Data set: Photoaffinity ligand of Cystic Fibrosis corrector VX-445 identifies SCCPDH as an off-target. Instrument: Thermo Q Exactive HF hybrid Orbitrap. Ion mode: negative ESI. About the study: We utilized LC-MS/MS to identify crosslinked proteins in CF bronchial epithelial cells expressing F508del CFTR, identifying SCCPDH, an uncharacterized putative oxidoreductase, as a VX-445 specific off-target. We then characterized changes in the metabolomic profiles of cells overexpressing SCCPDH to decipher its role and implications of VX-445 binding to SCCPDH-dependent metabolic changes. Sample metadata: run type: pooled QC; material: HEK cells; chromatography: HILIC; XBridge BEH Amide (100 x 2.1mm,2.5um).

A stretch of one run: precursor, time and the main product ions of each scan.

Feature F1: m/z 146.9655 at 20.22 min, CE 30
61.988 100
123.945 10
102.949 9

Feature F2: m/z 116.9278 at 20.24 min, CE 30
116.928 100
99.926 29
70.665 5
76.602 5
80.210 5

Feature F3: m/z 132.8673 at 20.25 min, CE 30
132.867 100
78.377 4
110.043 3
61.550 3
62.715 3
51.801 3

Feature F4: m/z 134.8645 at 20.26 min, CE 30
134.865 100
103.863 4
124.433 3
76.675 3
51.838 3

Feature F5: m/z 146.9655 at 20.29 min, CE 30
61.988 100
102.948 17
54.060 6
55.041 6

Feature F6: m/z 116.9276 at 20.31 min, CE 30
116.928 100
99.926 34
70.841 4
63.693 4
54.590 4

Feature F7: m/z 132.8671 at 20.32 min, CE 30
132.867 100
83.011 4
50.065 3
51.009 3

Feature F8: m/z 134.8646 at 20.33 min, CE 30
134.865 100
60.237 3
78.475 3
73.504 3

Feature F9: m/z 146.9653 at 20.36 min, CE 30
61.988 100
102.949 18
87.926 9
68.996 8

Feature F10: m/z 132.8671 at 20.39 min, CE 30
132.867 100
58.340 4
91.710 3
94.507 3
106.384 3

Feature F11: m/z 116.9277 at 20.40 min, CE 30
116.928 100
99.926 22
86.163 4

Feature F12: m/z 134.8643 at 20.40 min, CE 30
134.865 100
103.605 3
105.601 3
54.337 3
109.374 3
55.441 3

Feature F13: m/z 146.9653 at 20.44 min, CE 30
61.988 100
87.926 9
133.444 7
92.631 7
83.244 6
73.480 6
102.948 6
104.589 5

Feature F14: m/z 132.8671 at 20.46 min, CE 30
132.867 100
120.384 4
119.653 3

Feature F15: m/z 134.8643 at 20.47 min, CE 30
134.865 100
124.761 3
56.631 3

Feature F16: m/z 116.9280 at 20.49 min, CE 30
116.928 100
99.926 20
101.719 4
101.044 4
53.647 4
91.251 4
78.859 4
76.156 4

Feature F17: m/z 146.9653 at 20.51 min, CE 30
61.988 100
58.959 10
102.948 9
119.024 7

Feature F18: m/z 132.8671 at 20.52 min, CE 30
132.867 100
53.209 4
113.286 3
63.430 3
56.579 3
55.873 3
125.805 3

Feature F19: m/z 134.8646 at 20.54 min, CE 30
134.865 100
65.998 4
79.638 3
76.381 3
60.161 3
87.181 3
75.633 3

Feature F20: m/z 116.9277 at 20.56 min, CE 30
116.928 100
99.926 26
71.280 4
59.709 4
99.282 3
53.770 3

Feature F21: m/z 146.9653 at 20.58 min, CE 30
61.988 100
102.949 24
112.534 7

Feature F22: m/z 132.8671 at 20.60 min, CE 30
132.867 100
63.507 4
52.941 3

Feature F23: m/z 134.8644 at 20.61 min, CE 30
134.865 100
84.877 4
55.208 3
58.700 3
54.302 3
71.384 3
84.268 3
69.992 3

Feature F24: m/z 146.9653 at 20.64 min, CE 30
61.988 100
102.949 12
127.924 6

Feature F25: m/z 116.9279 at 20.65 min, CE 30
116.928 100
99.926 27
67.099 4
91.094 3

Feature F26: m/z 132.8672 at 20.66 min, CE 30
132.867 100
130.200 3
113.603 3
69.759 3
104.417 3
94.163 3

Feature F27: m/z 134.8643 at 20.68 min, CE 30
134.865 100
106.478 3
104.744 3
125.642 3
53.113 3
53.414 3

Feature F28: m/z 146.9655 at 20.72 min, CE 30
61.988 100
102.948 12
58.959 8
77.064 7
123.945 7
144.972 7
124.943 7
60.028 5

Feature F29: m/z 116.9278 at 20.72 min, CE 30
116.928 100
99.926 24
76.748 4
77.151 4
77.146 4

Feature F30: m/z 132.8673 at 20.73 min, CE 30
132.867 100
71.369 4
126.694 4
119.783 3

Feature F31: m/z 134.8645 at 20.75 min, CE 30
134.865 100
65.998 3
102.978 3
56.943 3

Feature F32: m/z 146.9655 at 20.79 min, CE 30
61.988 100
102.948 13
125.970 7
58.959 6

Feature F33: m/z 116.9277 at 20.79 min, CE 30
116.928 100
99.926 24
65.669 4
62.496 4
62.312 4
113.086 4

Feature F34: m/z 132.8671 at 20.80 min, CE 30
132.867 100
111.718 3
81.774 3
54.535 3

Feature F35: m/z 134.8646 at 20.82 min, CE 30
134.865 100
65.998 4
57.051 4
79.115 3

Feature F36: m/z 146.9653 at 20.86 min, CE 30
61.988 100
102.949 14
68.996 13
87.926 10
53.939 8

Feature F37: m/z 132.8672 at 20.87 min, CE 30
132.867 100
73.586 4
77.506 3
115.871 3

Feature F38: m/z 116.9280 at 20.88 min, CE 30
116.928 100
99.926 24
73.030 4

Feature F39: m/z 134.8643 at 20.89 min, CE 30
134.865 100
94.084 4
62.539 4
67.302 3
70.699 3
74.054 3
115.235 3

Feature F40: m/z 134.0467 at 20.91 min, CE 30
134.047 100
107.036 33
92.026 8
129.219 5
85.751 5
52.463 5

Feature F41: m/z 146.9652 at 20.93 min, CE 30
61.988 100
102.949 16
116.022 11
68.995 9
51.983 8

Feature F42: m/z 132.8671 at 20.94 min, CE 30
132.867 100
106.918 3
57.353 3

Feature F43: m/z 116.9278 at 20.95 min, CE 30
116.928 100
99.926 22
55.616 4
71.811 4
72.954 4
87.468 4
81.404 3
110.594 3

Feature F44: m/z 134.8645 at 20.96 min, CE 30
134.865 100
51.093 3
113.478 3
68.681 3

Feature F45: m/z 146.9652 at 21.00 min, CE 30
61.988 100
102.948 11
87.925 7

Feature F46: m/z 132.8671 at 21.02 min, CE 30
132.867 100
79.670 4
114.553 3
61.218 3
66.159 3
50.965 3

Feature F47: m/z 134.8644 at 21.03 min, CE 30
134.865 100
79.785 4
65.215 3
56.593 3
60.050 3
56.410 3
83.245 3

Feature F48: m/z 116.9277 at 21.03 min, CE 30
116.928 100
99.926 24
57.618 4
70.621 4
64.289 4
73.211 4
82.239 4
95.303 3
105.229 3

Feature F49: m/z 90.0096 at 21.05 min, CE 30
90.010 100
73.435 3
74.448 3
68.057 3

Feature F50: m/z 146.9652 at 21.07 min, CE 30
61.988 100
102.949 12
61.941 7
87.925 7

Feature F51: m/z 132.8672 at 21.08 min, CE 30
132.867 100
83.367 4
87.247 4
106.240 4
113.788 3
93.372 3
55.956 3
62.488 3
54.190 3
